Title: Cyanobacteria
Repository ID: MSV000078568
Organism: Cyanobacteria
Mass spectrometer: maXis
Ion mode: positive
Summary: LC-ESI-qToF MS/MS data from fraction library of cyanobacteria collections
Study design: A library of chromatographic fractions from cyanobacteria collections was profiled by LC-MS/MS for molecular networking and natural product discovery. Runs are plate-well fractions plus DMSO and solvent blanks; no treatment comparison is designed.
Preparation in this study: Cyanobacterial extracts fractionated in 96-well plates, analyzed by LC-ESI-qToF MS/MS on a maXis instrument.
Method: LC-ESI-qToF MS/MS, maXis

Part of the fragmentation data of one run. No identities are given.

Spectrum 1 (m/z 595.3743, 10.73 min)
<x>173.0818 184.8891 226.9483 525.2944 555.2641 592.3969 592.4973 593.3760 593.4993 595.3815</x>
<intensity>10 7 9 29 7 8 13 14 11 100</intensity>

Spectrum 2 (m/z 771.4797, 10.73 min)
<x>173.1268 226.9517 362.9323 397.2694 397.9163 430.9107 566.8906 768.5162 769.5678 771.4886</x>
<intensity>9 60 17 9 10 48 15 11 9 100</intensity>

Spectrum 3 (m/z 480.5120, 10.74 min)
<x>129.9910 196.7850 334.2167 400.8238 419.0936 441.2968 442.2981 477.3092 477.3890 480.5118</x>
<intensity>12 12 13 12 21 95 26 15 12 100</intensity>

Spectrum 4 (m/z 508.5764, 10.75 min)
<x>226.9528 267.9790 270.3139 294.3255 306.8959 331.1652 441.2944 459.2209 473.4323 508.5832</x>
<intensity>14 9 15 9 11 11 54 9 10 100</intensity>

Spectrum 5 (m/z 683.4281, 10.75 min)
<x>226.9540 266.1543 362.9310 429.7135 547.3350 613.3339 651.4479 680.2860 681.3209 683.4379</x>
<intensity>17 8 8 9 9 10 9 8 10 100</intensity>

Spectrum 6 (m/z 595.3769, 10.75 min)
<x>173.0748 215.0887 320.8689 362.9292 388.8552 525.2880 526.2919 592.4888 593.4664 595.3806</x>
<intensity>15 7 12 7 7 12 14 13 7 100</intensity>

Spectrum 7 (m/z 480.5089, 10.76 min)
<x>219.9377 226.9587 254.2829 255.2863 303.2632 441.2965 442.3073 450.2603 472.2767 478.2600</x>
<intensity>17 19 45 17 18 100 64 17 17 17</intensity>

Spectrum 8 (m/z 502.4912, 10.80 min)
<x>184.8911 210.1202 226.9543 231.0604 251.2223 276.1591 295.9423 369.1561 437.2400 502.4952</x>
<intensity>28 15 13 14 14 13 12 15 19 100</intensity>

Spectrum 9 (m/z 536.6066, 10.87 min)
<x>226.9529 256.2624 265.9592 336.9257 362.9272 492.5498 533.3820 534.3814 534.5250 536.6090</x>
<intensity>36 13 23 15 21 14 17 12 12 100</intensity>

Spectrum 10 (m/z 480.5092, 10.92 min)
<x>228.2327 229.2333 256.2609 257.2701 284.2955 396.1322 441.2943 477.2797 478.2815 480.5137</x>
<intensity>5 2 14 4 3 3 11 3 3 100</intensity>

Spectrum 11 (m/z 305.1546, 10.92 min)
<x>150.0263 158.9733 239.1227 259.2222 302.8542 303.1046 303.1319 303.1755 303.2318 305.1578</x>
<intensity>4 5 5 4 4 6 4 5 5 100</intensity>

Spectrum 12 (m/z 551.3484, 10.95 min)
<x>187.0966 264.2703 278.2859 481.2582 482.2897 516.5051 534.5281 549.2923 549.3565 549.4225</x>
<intensity>34 100 77 39 35 38 48 44 58 34</intensity>

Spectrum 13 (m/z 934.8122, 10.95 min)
<x>226.9525 362.9243 430.9094 455.3131 456.3145 456.8354 499.8603 522.5911 566.8972 590.4800</x>
<intensity>46 20 23 100 38 20 14 23 13 16</intensity>

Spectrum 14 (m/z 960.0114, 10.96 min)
<x>158.9619 226.9524 362.9108 480.5146 481.5176 482.5222 494.5623 522.5978 523.6010 538.5602</x>
<intensity>11 20 10 100 36 13 16 10 16 10</intensity>

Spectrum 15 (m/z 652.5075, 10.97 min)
<x>161.0149 184.8925 270.9910 310.9041 447.9146 566.9024 649.4549 650.4405 650.5143 652.5130</x>
<intensity>6 9 6 6 7 6 17 9 6 100</intensity>

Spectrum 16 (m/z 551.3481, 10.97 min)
<x>199.0967 278.2850 282.3038 284.2950 333.7199 345.9023 481.2637 534.5231 535.5355 551.3530</x>
<intensity>12 11 10 8 9 11 22 9 15 100</intensity>

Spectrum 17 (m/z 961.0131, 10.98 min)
<x>156.1428 226.9511 362.9200 430.9127 441.3152 480.5139 481.5167 482.5287 522.6028 958.5069</x>
<intensity>9 22 10 12 8 100 28 20 12 11</intensity>

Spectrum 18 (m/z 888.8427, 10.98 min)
<x>153.0815 226.9519 362.9229 430.9131 454.4970 455.3132 456.3089 457.3079 469.3242 885.4167</x>
<intensity>12 17 16 16 15 100 29 15 14 12</intensity>

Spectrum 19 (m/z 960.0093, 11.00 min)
<x>226.9493 252.8785 362.9266 480.5141 481.5150 482.5213 504.2758 522.5919 523.5992 678.7220</x>
<intensity>12 8 21 100 30 17 9 9 15 11</intensity>

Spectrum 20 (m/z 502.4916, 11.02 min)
<x>158.9647 226.9516 227.9544 265.9621 320.8634 362.9280 388.8519 437.2350 458.9511 502.4975</x>
<intensity>3 12 2 2 2 5 3 4 2 100</intensity>

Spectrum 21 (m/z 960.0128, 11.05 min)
<x>226.9521 265.9623 480.5125 481.5154 482.5281 483.5311 522.5983 523.5955 523.6480 960.0203</x>
<intensity>15 19 100 60 16 17 12 23 11 12</intensity>

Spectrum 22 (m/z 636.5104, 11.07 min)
<x>158.9641 226.9528 362.9286 430.9172 498.8996 569.3127 570.4582 633.4153 634.4594 636.5136</x>
<intensity>63 94 55 44 20 19 18 18 22 100</intensity>

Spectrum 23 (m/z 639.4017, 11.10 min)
<x>223.1071 301.1144 569.4564 570.3160 606.9183 628.4094 636.5109 637.3753 637.5283 639.4080</x>
<intensity>9 9 29 26 13 9 42 15 11 100</intensity>

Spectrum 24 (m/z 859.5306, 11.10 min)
<x>226.9511 265.9638 427.2861 438.5010 441.2920 442.2989 792.4851 855.5999 857.5804 859.5419</x>
<intensity>19 11 8 12 28 11 9 10 9 100</intensity>

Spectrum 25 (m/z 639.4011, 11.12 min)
<x>226.9541 269.2966 287.1547 329.1136 362.9244 569.3042 570.3160 636.4294 636.5111 639.4087</x>
<intensity>10 9 10 8 12 15 13 12 18 100</intensity>

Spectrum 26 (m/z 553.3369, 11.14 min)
<x>270.3191 420.8850 441.2185 497.2796 498.2820 508.5388 550.6229 551.3547 551.6320 551.8292</x>
<intensity>22 13 28 100 61 17 16 96 22 19</intensity>

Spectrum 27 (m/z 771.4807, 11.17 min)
<x>122.0950 158.9637 226.9512 430.9147 498.9025 566.8878 768.4984 769.5189 769.5710 771.4855</x>
<intensity>18 34 70 43 32 18 29 26 16 100</intensity>

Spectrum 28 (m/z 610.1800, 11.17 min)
<x>221.0813 223.0834 281.0506 282.3182 285.0045 355.0686 356.0697 357.0660 578.1205 610.1843</x>
<intensity>36 39 37 48 50 100 52 30 31 88</intensity>

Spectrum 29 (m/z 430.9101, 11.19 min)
<x>90.9786 149.0258 158.9644 226.9501 252.8777 355.2516 397.2455 429.2375 429.2786 429.3213</x>
<intensity>10 11 23 100 8 9 8 8 11 21</intensity>

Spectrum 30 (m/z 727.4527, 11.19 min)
<x>104.8727 226.9506 250.8816 265.9649 284.2881 320.8612 524.8220 724.5790 725.4578 727.4617</x>
<intensity>7 10 8 7 7 12 8 7 8 100</intensity>

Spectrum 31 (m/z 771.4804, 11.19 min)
<x>158.9653 226.9517 362.9291 430.9170 498.9036 634.8705 637.6625 702.8637 769.5035 771.4861</x>
<intensity>32 100 21 34 23 20 12 14 17 97</intensity>

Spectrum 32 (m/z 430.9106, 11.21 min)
<x>149.0270 158.9628 226.9523 227.9576 362.9254 400.7324 428.2257 429.1687 429.2409 429.3051</x>
<intensity>10 13 100 12 14 9 13 11 10 10</intensity>

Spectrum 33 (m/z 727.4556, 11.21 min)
<x>158.9632 226.9542 320.8657 356.9081 524.8248 657.3564 685.4279 723.5369 724.5005 727.4608</x>
<intensity>15 11 14 10 15 18 14 11 14 100</intensity>

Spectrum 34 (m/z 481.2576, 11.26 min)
<x>188.1081 256.2679 282.3232 312.3345 334.3228 338.8798 441.2961 442.2987 479.2777 479.3742</x>
<intensity>20 20 22 22 18 18 100 45 18 18</intensity>

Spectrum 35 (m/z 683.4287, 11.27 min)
<x>176.0963 192.1449 226.9510 252.8721 304.1407 326.9942 362.9291 522.6391 614.3515 683.4337</x>
<intensity>6 6 13 6 6 7 6 7 9 100</intensity>

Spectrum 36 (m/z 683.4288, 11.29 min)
<x>149.0456 158.9659 184.8874 329.2584 355.0700 429.0842 613.3417 680.4615 681.7483 683.4339</x>
<intensity>6 5 5 5 6 6 7 11 6 100</intensity>

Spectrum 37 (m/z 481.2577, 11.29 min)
<x>142.1703 256.2598 326.3325 391.1375 411.2231 438.4710 441.2954 478.8000 479.2455 481.2625</x>
<intensity>6 12 8 7 7 7 21 6 17 100</intensity>

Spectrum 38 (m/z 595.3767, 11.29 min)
<x>158.9623 226.9537 243.1189 525.2919 563.4131 576.5654 592.3698 593.3259 593.6470 595.3834</x>
<intensity>9 12 9 18 9 10 9 10 10 100</intensity>

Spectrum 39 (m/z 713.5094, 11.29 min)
<x>158.9584 226.9566 430.9227 434.2993 438.1547 446.7072 648.4178 711.4339 711.5833 713.5101</x>
<intensity>16 12 10 11 11 11 10 46 15 100</intensity>

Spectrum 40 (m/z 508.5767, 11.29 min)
<x>129.9868 226.9527 254.2889 437.2433 439.2510 441.2924 456.3538 469.3280 506.5937 508.5802</x>
<intensity>10 9 14 24 9 12 9 26 8 100</intensity>

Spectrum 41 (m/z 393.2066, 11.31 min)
<x>149.1331 158.9622 191.0705 226.9527 362.1877 373.8482 375.2117 375.3582 391.1977 393.2106</x>
<intensity>2 7 2 7 3 2 2 3 4 100</intensity>

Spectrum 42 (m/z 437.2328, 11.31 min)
<x>129.9867 142.1180 204.1028 226.9496 287.1516 301.1829 434.2786 435.2851 435.3469 437.2357</x>
<intensity>6 6 6 6 5 15 7 5 8 100</intensity>

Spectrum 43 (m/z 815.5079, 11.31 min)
<x>200.9522 226.9519 265.9623 339.9688 362.9315 533.8414 538.3436 619.4118 781.5088 815.5144</x>
<intensity>19 28 16 11 17 11 14 12 12 100</intensity>

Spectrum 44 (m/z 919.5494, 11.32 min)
<x>158.9665 200.9532 226.9522 285.1685 441.3006 566.8979 593.2723 859.5476 917.5705 917.6129</x>
<intensity>41 23 100 26 30 25 23 30 26 45</intensity>

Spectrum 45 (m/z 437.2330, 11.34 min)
<x>184.8816 242.2503 242.2905 286.3254 307.8025 359.1750 375.2689 399.2514 434.2917 437.2350</x>
<intensity>6 7 6 7 6 8 6 8 14 100</intensity>

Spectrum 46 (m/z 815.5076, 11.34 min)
<x>226.9518 270.9745 298.9285 321.8709 362.9319 431.9187 473.1673 747.4163 813.4872 815.5158</x>
<intensity>26 14 10 12 12 12 14 10 10 100</intensity>

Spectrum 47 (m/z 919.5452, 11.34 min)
<x>158.9627 226.9526 362.9290 430.9101 591.2549 650.9287 815.5256 832.5533 889.0919 919.5547</x>
<intensity>43 100 49 39 41 35 37 45 40 95</intensity>

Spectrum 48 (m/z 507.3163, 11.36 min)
<x>132.9875 267.1239 306.9057 437.2325 441.2971 469.3344 504.5146 505.3381 505.4151 505.5184</x>
<intensity>34 34 32 100 48 39 66 38 42 42</intensity>

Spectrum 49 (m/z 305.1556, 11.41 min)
<x>93.8620 129.9865 142.9233 222.8751 263.1621 274.1321 303.1100 303.1441 303.1864 305.1588</x>
<intensity>4 4 4 4 3 3 3 6 3 100</intensity>

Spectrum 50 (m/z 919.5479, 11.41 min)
<x>226.9518 430.9160 503.2483 531.2398 559.2362 591.2623 592.2603 659.2949 677.3001 919.5601</x>
<intensity>58 24 27 37 23 100 37 21 29 61</intensity>

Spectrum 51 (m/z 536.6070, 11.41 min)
<x>122.0911 129.9882 226.9523 253.9394 265.9646 294.9365 336.9177 494.5275 534.5618 536.6102</x>
<intensity>6 14 7 7 14 11 8 14 6 100</intensity>

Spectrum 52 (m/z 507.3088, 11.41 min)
<x>232.1235 289.6827 437.2339 441.2891 442.4051 469.3279 504.2945 504.5171 505.3216 505.5136</x>
<intensity>32 28 66 40 29 47 33 100 52 34</intensity>

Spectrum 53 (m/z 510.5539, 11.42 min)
<x>254.2915 265.9605 308.9734 437.2461 441.3004 507.3291 507.8013 508.3310 508.5817 510.5545</x>
<intensity>17 14 12 10 22 30 27 20 100 51</intensity>

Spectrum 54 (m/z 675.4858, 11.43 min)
<x>170.0948 226.9559 265.9611 401.9449 435.2774 436.2837 588.4625 589.4556 672.3928 675.4886</x>
<intensity>5 7 8 8 13 9 18 7 6 100</intensity>

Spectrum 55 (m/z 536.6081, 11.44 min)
<x>129.9897 226.9471 227.9563 265.9619 284.3356 435.2448 458.9547 509.4236 534.5684 536.6131</x>
<intensity>14 16 10 19 17 9 9 8 9 100</intensity>

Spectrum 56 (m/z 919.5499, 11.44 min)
<x>503.2477 531.2356 559.2346 561.2438 591.2576 592.2652 659.2820 660.2972 677.2989 919.5602</x>
<intensity>19 25 19 13 65 28 24 18 25 100</intensity>

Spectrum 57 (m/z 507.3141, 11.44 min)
<x>207.0905 417.2421 433.2352 437.2381 438.2431 441.2967 442.3068 504.2884 505.2987 505.5157</x>
<intensity>33 63 34 51 37 71 53 40 52 100</intensity>

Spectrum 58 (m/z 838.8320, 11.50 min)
<x>158.9650 226.9509 362.9274 430.9163 498.9048 566.8851 567.8817 634.8708 702.8728 771.4854</x>
<intensity>20 100 32 28 16 53 17 22 43 20</intensity>

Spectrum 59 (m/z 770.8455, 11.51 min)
<x>158.9671 226.9519 294.9344 362.9220 430.9124 498.9048 499.9056 566.8877 634.8742 769.2746</x>
<intensity>22 100 23 54 47 31 22 40 44 24</intensity>

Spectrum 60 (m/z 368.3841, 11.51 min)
<x>144.1368 164.9223 187.0500 240.1821 294.2736 312.3231 327.2202 365.2961 366.1687 368.3862</x>
<intensity>13 8 8 9 8 20 10 8 9 100</intensity>

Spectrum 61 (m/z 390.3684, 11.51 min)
<x>95.0884 149.0209 193.0864 252.8765 259.1063 270.2507 371.2236 387.1975 388.1976 390.3664</x>
<intensity>17 12 16 24 13 12 24 12 12 100</intensity>

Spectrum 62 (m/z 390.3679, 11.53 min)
<x>158.9605 184.8871 185.8869 252.8730 255.9285 257.0665 371.2275 388.2840 390.3690</x>
<intensity>15 33 16 16 15 19 20 18 100</intensity>

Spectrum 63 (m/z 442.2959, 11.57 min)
<x>169.0114 252.8622 295.2066 377.0833 399.2414 406.2011 439.4946 440.3270 440.5111 442.2997</x>
<intensity>23 18 29 20 20 19 19 30 19 100</intensity>

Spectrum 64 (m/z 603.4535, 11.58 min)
<x>208.1919 256.2729 291.1924 362.9310 397.1985 469.9224 600.4825 601.4482 601.5092 603.4598</x>
<intensity>6 5 7 8 6 13 6 8 6 100</intensity>

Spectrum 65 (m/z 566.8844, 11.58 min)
<x>68.0835 158.9642 226.9525 265.9615 294.9392 362.9252 430.9110 564.6068 565.3224 565.3707</x>
<intensity>13 45 100 14 52 53 37 14 15 27</intensity>

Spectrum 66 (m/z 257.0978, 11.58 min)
<x>97.1020 165.1271 173.1113 210.1233 213.1315 232.0358 241.1645 254.8698 255.1240 257.1005</x>
<intensity>7 6 6 6 7 7 7 6 6 100</intensity>

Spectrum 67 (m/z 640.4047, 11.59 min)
<x>233.9802 265.9694 362.9269 404.9309 482.5303 569.3162 574.4882 636.8920 637.4041 640.4118</x>
<intensity>16 16 20 20 25 31 21 22 28 100</intensity>

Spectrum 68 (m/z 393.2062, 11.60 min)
<x>123.9456 130.1623 158.9637 184.1602 198.1793 226.9520 348.0865 358.0640 391.2211 393.2108</x>
<intensity>2 3 12 2 3 5 2 2 3 100</intensity>

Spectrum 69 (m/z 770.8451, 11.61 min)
<x>158.9606 226.9509 362.9280 413.2641 430.9147 498.9032 566.8863 634.8763 635.8730 702.8702</x>
<intensity>19 100 47 14 34 31 22 48 13 17</intensity>

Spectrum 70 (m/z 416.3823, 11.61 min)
<x>217.1075 248.9944 277.1594 312.2924 343.1912 349.1891 368.3886 413.2924 414.2316 416.3860</x>
<intensity>8 10 8 9 9 10 9 16 8 100</intensity>

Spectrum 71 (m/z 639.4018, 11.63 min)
<x>66.9974 122.1045 226.9507 295.1080 301.1731 569.3087 570.3145 637.3515 637.4356 639.4077</x>
<intensity>6 7 10 6 6 20 6 7 6 100</intensity>

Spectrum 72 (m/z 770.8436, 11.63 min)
<x>158.9657 226.9526 265.9663 362.9273 363.9338 430.9150 498.9002 566.8876 634.8723 702.8622</x>
<intensity>50 100 19 55 17 49 51 35 45 24</intensity>

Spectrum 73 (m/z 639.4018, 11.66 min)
<x>129.9857 197.9769 226.9507 485.8234 569.3066 595.3581 635.2881 636.4904 637.4094 639.4064</x>
<intensity>9 6 8 6 17 7 6 6 6 100</intensity>

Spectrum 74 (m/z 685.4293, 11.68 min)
<x>191.1089 226.9546 567.8574 616.6013 621.4392 651.9304 654.3464 683.4317 683.6199 685.4349</x>
<intensity>3 4 2 3 3 3 3 51 2 100</intensity>

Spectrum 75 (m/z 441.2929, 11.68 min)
<x>353.2406 398.9458 406.2096 438.2406 438.4694 438.5158 439.1699 439.2350 439.5034 441.2973</x>
<intensity>7 6 6 6 5 7 5 9 10 100</intensity>

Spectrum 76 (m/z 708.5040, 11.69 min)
<x>226.9529 439.2060 495.2650 496.2709 551.3298 552.3318 608.3949 663.4539 664.4608 708.5092</x>
<intensity>20 26 100 58 35 24 20 92 38 86</intensity>

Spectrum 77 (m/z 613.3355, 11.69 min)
<x>292.2633 303.1903 311.9476 406.9721 473.2805 521.5884 543.3933 610.6142 611.4849 613.3395</x>
<intensity>9 11 10 10 10 10 10 10 11 100</intensity>

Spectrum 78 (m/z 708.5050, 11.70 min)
<x>439.2042 495.2656 496.2713 551.3262 552.3267 607.3881 663.4521 664.4595 665.4573 708.5106</x>
<intensity>25 100 45 50 19 14 64 33 8 88</intensity>

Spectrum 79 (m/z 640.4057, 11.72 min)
<x>238.2251 265.9610 296.3333 306.2652 397.0996 437.1448 505.8010 557.2574 604.3229 640.4140</x>
<intensity>14 26 23 13 14 21 15 16 14 100</intensity>

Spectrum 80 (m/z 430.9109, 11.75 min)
<x>155.1422 158.9638 165.0633 226.9516 227.9525 362.9317 415.2506 429.1654 429.2159 429.3212</x>
<intensity>6 8 7 100 11 6 6 11 6 27</intensity>

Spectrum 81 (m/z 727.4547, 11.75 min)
<x>685.4361 686.4397 687.4427 727.4603</x>
<intensity>100 47 11 5</intensity>

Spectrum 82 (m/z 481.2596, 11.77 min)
<x>90.9789 158.9651 209.0374 258.2791 277.9555 464.5197 478.3168 478.4739 479.3407 481.2622</x>
<intensity>4 5 5 5 5 8 5 4 5 100</intensity>

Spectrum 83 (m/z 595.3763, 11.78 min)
<x>142.0637 226.9471 362.9262 547.2698 553.4472 555.4432 592.3635 593.4651 593.6570 595.3790</x>
<intensity>8 10 13 8 35 16 10 8 12 100</intensity>

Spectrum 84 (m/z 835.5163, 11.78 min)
<x>158.9622 173.0795 174.0807 177.1385 226.9525 362.9219 498.9018 566.8895 702.8676 835.5246</x>
<intensity>11 100 16 7 44 9 7 13 14 7</intensity>

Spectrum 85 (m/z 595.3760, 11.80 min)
<x>158.9657 226.9516 296.3343 525.2897 553.4496 554.4548 555.4493 592.3682 592.6450 595.3809</x>
<intensity>9 17 9 12 23 9 8 8 14 100</intensity>

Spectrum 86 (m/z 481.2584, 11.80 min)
<x>226.9525 276.9537 315.1615 412.9876 416.9739 441.2947 464.7675 478.5077 479.2346 481.2623</x>
<intensity>6 6 6 6 7 12 6 6 10 100</intensity>

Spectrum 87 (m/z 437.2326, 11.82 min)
<x>166.0900 279.2569 300.9792 301.1733 388.8688 406.2251 422.4413 434.2631 435.2864 437.2361</x>
<intensity>6 5 7 7 5 5 8 5 12 100</intensity>

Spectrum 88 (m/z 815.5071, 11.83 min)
<x>148.1065 150.1279 158.9616 226.9487 563.2278 584.4044 749.2434 812.4708 813.0439 815.5120</x>
<intensity>9 15 9 29 9 10 10 10 13 100</intensity>

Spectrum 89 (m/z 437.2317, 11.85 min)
<x>123.0960 184.8875 226.9465 230.9608 287.0974 295.1453 320.8694 371.1398 381.3235 437.2354</x>
<intensity>6 6 11 7 7 7 6 7 6 100</intensity>

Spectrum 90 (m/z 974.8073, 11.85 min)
<x>158.9639 226.9512 294.9380 362.9280 430.9109 498.9036 634.8798 702.8629 770.8438 838.8413</x>
<intensity>24 100 21 44 31 20 15 27 11 12</intensity>

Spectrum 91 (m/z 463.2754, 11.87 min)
<x>158.9628 226.9533 227.9588 362.1917 363.9400 393.2047 415.1999 430.9106 461.2816 463.2785</x>
<intensity>14 40 11 7 8 13 12 9 10 100</intensity>

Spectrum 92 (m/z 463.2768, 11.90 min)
<x>158.9630 160.9671 226.9530 393.2208 394.2120 460.3110 461.2221 461.2960 461.3611 463.2821</x>
<intensity>10 9 22 15 11 9 9 11 13 100</intensity>

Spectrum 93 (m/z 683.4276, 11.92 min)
<x>199.0981 220.1796 226.9533 547.4042 680.4458 681.3666 681.4127 681.4455 681.5292 683.4338</x>
<intensity>10 8 11 8 9 10 13 12 10 100</intensity>

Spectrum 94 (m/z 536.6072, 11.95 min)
<x>226.9579 265.9612 268.3019 282.3237 401.9345 478.5287 533.4747 534.3250 534.5584 536.6131</x>
<intensity>21 15 7 8 7 10 8 10 8 100</intensity>

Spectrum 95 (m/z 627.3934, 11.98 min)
<x>108.0785 122.0974 123.0982 185.1009 226.9480 301.8883 430.9117 624.3903 624.6661 627.4026</x>
<intensity>12 100 19 11 15 14 15 45 19 39</intensity>

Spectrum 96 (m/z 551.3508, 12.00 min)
<x>311.8595 401.9366 481.2626 482.2666 492.5623 508.5445 509.5470 510.5552 549.3593 551.3523</x>
<intensity>9 10 43 13 12 91 47 10 15 100</intensity>

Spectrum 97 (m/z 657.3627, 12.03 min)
<x>180.1095 265.9690 456.8849 525.2892 614.4531 620.4124 644.0317 653.4230 653.5471 657.3638</x>
<intensity>14 14 12 12 12 12 14 17 12 100</intensity>

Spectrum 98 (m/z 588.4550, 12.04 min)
<x>122.0997 226.9478 306.2190 407.1759 525.2921 538.2544 544.5386 586.3502 586.7829 588.4594</x>
<intensity>8 6 5 6 9 5 7 7 6 100</intensity>

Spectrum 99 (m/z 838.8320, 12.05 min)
<x>226.9511 265.9602 294.9440 362.9252 430.9119 566.8875 567.8789 634.8745 635.8813 702.8682</x>
<intensity>100 9 11 10 12 35 11 14 9 23</intensity>

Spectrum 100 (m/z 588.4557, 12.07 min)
<x>123.0230 238.2459 274.9827 297.0936 348.2522 384.0248 454.1910 509.5362 551.8174 588.4606</x>
<intensity>5 7 5 5 11 5 5 5 5 100</intensity>
